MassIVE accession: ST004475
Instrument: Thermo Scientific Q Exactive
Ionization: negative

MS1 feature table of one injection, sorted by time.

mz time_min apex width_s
83.001 8.35 5.7e4 25
84.022 8.35 3.4e4 253
231.087 8.37 8.0e4 174
156.912 8.37 4.4e4 32
136.862 8.38 9.6e4 53
138.860 8.39 5.8e4 49
156.998 8.39 5.1e4 5
240.938 8.39 3.1e4 8
200.945 8.40 1.8e5 8
238.877 8.40 1.0e5 46
322.941 8.40 2.8e4 10
238.891 8.41 3.1e4 4
98.956 8.42 2.2e5 7
178.963 8.42 1.1e5 7
282.948 8.42 8.6e4 8
118.942 8.42 6.7e4 7
216.909 8.42 4.9e4 5
97.960 8.42 3.9e4 7
180.924 8.43 2.2e5 50
98.964 8.43 4.3e4 6
260.873 8.43 3.7e4 5
184.919 8.43 3.6e4 29
203.930 8.43 3.0e4 59
276.931 8.43 2.9e4 16
217.836 8.44 1.6e5 124
224.803 8.45 3.1e5 57
136.863 8.45 3.0e5 55
245.845 8.45 1.1e5 44
178.815 8.45 5.5e4 46
182.920 8.45 4.2e4 12
249.841 8.45 3.9e4 43
141.000 8.45 3.4e4 12
123.946 8.46 1.1e5 8
140.964 8.47 2.7e5 5
105.955 8.47 1.6e5 49
270.003 8.47 1.5e5 56
189.052 8.47 4.5e4 7
96.930 8.47 2.8e4 10
110.985 8.48 1.5e5 10
226.802 8.48 1.4e5 54
123.858 8.48 1.1e5 17
125.855 8.48 8.8e4 9
182.922 8.48 7.6e4 32
156.999 8.48 5.5e4 5
83.001 8.48 4.3e4 17
179.038 8.51 1.9e5 4
156.999 8.53 4.8e4 6
236.879 8.54 1.1e5 51
179.919 8.54 4.2e4 44
228.799 8.54 4.1e4 54
283.029 8.54 3.5e4 52
141.035 8.54 3.1e4 9
140.964 8.57 2.9e5 5
154.062 8.57 2.7e5 74
125.946 8.57 7.9e4 5
134.866 8.60 3.3e5 67
82.041 8.60 2.3e5 2
126.056 8.60 2.3e5 10
95.025 8.60 2.0e5 2
106.041 8.60 2.0e5 40
123.057 8.60 1.9e5 3
383.052 8.60 1.8e5 5
112.041 8.60 1.7e5 3
184.098 8.60 1.5e5 3
299.006 8.60 1.4e5 47
164.072 8.60 1.4e5 5
137.036 8.60 1.2e5 5
86.025 8.60 1.2e5 2
171.066 8.60 1.1e5 181
123.946 8.60 1.1e5 9
87.020 8.60 1.0e5 2
118.051 8.60 9.5e4 3
144.046 8.60 7.8e4 3
124.052 8.60 7.4e4 3
271.999 8.60 7.4e4 44
108.046 8.60 7.2e4 4
245.103 8.60 6.9e4 115
144.067 8.60 6.9e4 4
243.124 8.60 6.8e4 138
164.035 8.60 6.2e4 52
151.026 8.60 5.7e4 48
158.082 8.60 5.5e4 9
97.041 8.60 5.4e4 4
127.077 8.60 5.1e4 33
257.140 8.60 5.1e4 7
173.118 8.60 4.7e4 7
110.036 8.60 4.7e4 17
105.038 8.60 4.7e4 94
307.140 8.60 4.6e4 5
137.061 8.60 4.1e4 5
247.119 8.60 4.1e4 40
140.036 8.60 3.7e4 5
321.156 8.60 3.6e4 6
613.140 8.60 3.5e4 7
167.066 8.60 3.5e4 14
275.150 8.60 3.5e4 27
240.876 8.60 3.5e4 39
104.035 8.60 3.4e4 15
331.176 8.60 3.4e4 22
125.036 8.60 3.4e4 28
153.056 8.60 3.2e4 14
153.017 8.60 3.2e4 38
168.067 8.60 3.1e4 26
172.106 8.60 3.1e4 78
232.975 8.60 3.1e4 55
170.082 8.60 3.0e4 34
347.171 8.60 3.0e4 10
113.036 8.60 3.0e4 5
139.051 8.60 3.0e4 13
156.060 8.60 2.8e4 4
154.051 8.60 2.8e4 7
95.050 8.60 2.8e4 91
140.072 8.60 2.8e4 38
102.020 8.60 2.8e4 28
102.056 8.61 9.3e4 4
92.025 8.61 6.2e4 37
440.132 8.61 5.2e4 5
122.061 8.61 4.8e4 4
219.563 8.62 9.3e4 5
219.007 8.62 3.3e4 50
302.534 8.63 8.1e4 5
766.108 8.63 3.9e4 7
140.963 8.65 3.4e5 6
122.033 8.65 1.6e5 2
174.016 8.65 7.0e4 11
628.056 8.65 5.1e4 7
120.987 8.65 3.0e4 56
171.006 8.67 3.0e5 8
122.033 8.69 1.8e5 5
141.070 8.70 3.4e5 18
123.947 8.70 9.0e4 8
125.946 8.70 6.9e4 9
148.950 8.70 4.3e4 42
159.887 8.70 4.1e4 35
103.957 8.71 3.2e5 62
541.057 8.71 3.0e4 7
120.021 8.71 3.0e4 59
175.025 8.72 5.0e4 8
217.072 8.73 5.4e4 8
540.054 8.74 2.0e5 8
744.105 8.74 5.4e4 8
122.033 8.76 1.8e5 6
684.084 8.76 3.5e4 11
140.963 8.78 3.3e5 12
179.038 8.83 2.2e5 22
218.006 8.86 1.5e5 53
161.936 8.86 6.5e4 16
337.001 8.86 3.1e4 12
159.939 8.87 2.4e5 16
256.996 8.87 5.5e4 46
220.996 8.87 5.2e4 53
323.029 8.87 5.0e4 9
156.945 8.87 4.6e4 15
140.964 8.88 2.7e5 4
122.033 8.88 1.6e5 7
613.140 8.88 6.1e4 7
142.925 8.88 3.8e4 16
174.992 8.89 2.8e5 58
187.905 8.89 7.1e4 21
118.927 8.89 4.6e4 19
144.916 8.90 7.4e4 22
179.038 8.91 2.0e5 13
100.926 8.91 9.0e4 22
182.922 8.91 6.0e4 23
97.931 8.91 4.2e4 20
141.921 8.91 3.8e4 22
111.009 8.92 1.2e5 7
85.029 8.93 2.5e5 34
181.014 8.93 2.9e4 50
123.947 8.94 4.3e4 9
571.068 8.94 3.7e4 6
587.029 8.95 7.5e4 8
165.019 8.98 2.2e5 13
132.982 8.98 5.8e4 52
123.858 9.00 3.8e4 11
125.855 9.00 3.0e4 4
83.050 9.02 3.2e4 14
205.072 9.03 1.3e5 9
77.015 9.03 4.1e4 4
119.077 9.03 3.0e4 20
203.056 9.05 6.1e4 47
161.046 9.06 2.7e5 12
140.963 9.06 2.7e5 12
175.061 9.06 1.2e5 173
173.045 9.08 1.3e5 172
175.025 9.08 9.0e4 18
189.040 9.08 7.4e4 22
280.957 9.08 4.0e4 35
191.056 9.09 8.2e4 21
297.107 9.09 5.7e4 9
131.035 9.10 2.4e5 12
98.972 9.10 2.0e5 12
156.997 9.10 3.8e4 27
221.067 9.10 3.1e4 81
257.114 9.10 3.0e4 7
96.976 9.11 1.6e5 26
123.027 9.12 1.0e5 37
304.061 9.12 4.1e4 8
319.089 9.12 3.1e4 6
141.071 9.14 2.1e5 7
